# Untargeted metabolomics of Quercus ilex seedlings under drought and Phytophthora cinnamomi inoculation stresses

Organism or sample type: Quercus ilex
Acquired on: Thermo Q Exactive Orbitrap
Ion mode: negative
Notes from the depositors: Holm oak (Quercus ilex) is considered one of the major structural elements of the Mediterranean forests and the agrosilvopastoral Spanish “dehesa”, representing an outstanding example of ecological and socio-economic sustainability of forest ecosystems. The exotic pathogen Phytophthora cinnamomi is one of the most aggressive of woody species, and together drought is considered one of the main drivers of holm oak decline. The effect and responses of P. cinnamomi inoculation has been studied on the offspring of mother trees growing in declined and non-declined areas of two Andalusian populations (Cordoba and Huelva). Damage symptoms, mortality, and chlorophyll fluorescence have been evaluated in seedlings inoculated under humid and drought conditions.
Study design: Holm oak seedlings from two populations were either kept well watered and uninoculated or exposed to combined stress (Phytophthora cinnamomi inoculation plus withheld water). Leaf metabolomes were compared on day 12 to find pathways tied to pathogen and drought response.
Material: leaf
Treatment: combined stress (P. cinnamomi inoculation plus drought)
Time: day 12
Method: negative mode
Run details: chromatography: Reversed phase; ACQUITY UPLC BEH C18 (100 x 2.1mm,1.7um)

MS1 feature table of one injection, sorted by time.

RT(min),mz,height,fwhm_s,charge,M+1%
4.87,221.0818,8.0e5,3,-,-
4.87,329.0698,6.9e5,4,-,-
4.87,609.1456,6.9e5,3,-,-
4.87,353.0875,6.6e5,6,-,-
4.87,269.1505,6.5e5,6,-,-
4.87,277.0691,6.2e5,3,-,-
4.87,239.0923,5.3e5,3,-,-
4.87,263.1134,4.8e5,3,-,-
4.87,383.1440,3.7e5,5,-,-
4.89,515.1376,3.1e6,3,1,20
4.89,112.9816,2.2e6,12,-,-
4.89,541.1922,1.9e6,3,1,27
4.89,307.0856,1.7e6,3,-,-
4.89,369.0823,1.4e6,3,-,-
4.89,551.2130,1.1e6,3,1,30
4.89,499.1229,1.0e6,4,1,23
4.89,679.2003,8.7e5,3,-,-
4.89,587.1976,8.5e5,3,-,-
4.89,475.1819,8.2e5,3,-,-
4.89,437.1218,6.8e5,3,-,-
4.89,581.2234,6.0e5,4,-,-
4.89,695.2163,5.7e5,3,-,-
4.89,601.2137,5.7e5,3,-,-
4.89,271.0823,5.6e5,5,-,-
4.89,351.0719,5.1e5,4,-,-
4.89,417.1401,4.9e5,6,-,-
4.90,413.0698,4.1e6,3,-,-
4.90,347.1343,1.5e6,4,1,18
4.90,433.1349,1.3e6,3,-,-
4.90,299.0769,1.2e6,3,-,-
4.90,167.0348,1.1e6,7,-,-
4.90,465.1037,8.8e5,4,-,-
4.90,345.0824,7.3e5,3,-,-
4.90,207.0296,5.2e5,3,-,-
4.90,453.1400,4.6e5,7,-,-
4.90,459.1499,4.4e5,5,-,-
4.90,193.0504,4.0e5,2,-,-
4.90,595.0932,3.9e5,5,-,-
4.90,497.1299,3.6e5,3,-,-
4.92,385.1137,2.2e6,4,1,16
